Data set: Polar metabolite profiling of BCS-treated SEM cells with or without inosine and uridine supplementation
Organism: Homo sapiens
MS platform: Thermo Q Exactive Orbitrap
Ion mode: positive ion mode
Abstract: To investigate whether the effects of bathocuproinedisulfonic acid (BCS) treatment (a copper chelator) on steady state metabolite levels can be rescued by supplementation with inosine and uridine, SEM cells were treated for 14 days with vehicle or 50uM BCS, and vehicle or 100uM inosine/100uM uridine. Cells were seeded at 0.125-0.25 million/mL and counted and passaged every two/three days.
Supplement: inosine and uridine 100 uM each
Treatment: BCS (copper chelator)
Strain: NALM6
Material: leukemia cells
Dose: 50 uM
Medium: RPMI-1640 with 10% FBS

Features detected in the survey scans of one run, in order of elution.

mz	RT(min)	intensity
167.034	9.47	1.0e5
358.097	9.49	8.2e5
221.077	9.49	6.1e5
186.062	9.49	3.2e5
361.076	9.49	1.6e5
444.331	9.49	1.5e5
210.076	9.49	1.5e5
353.107	9.49	1.4e5
184.088	9.49	1.2e5
422.337	9.49	1.1e5
222.112	9.49	1.1e5
168.029	9.49	1.1e5
323.060	9.49	9.9e4
171.113	9.51	9.5e5
184.066	9.51	6.3e5
236.076	9.51	3.5e5
245.065	9.51	3.5e5
335.096	9.51	2.7e5
232.014	9.51	2.5e5
148.056	9.51	1.5e5
283.175	9.51	1.2e5
102.128	9.53	6.0e5
178.123	9.53	3.1e5
244.045	9.53	1.7e5
426.124	9.53	1.5e5
128.143	9.53	1.3e5
138.091	9.53	1.0e5
350.326	9.53	9.8e4
123.080	9.53	9.0e4
379.086	9.55	2.3e5
184.139	9.55	2.0e5
303.069	9.55	1.0e5
782.566	9.55	8.5e4
248.087	9.57	3.2e5
227.183	9.57	3.0e5
264.071	9.57	2.9e5
123.100	9.57	1.6e5
239.066	9.59	9.9e5
322.076	9.59	9.1e5
303.082	9.59	6.8e5
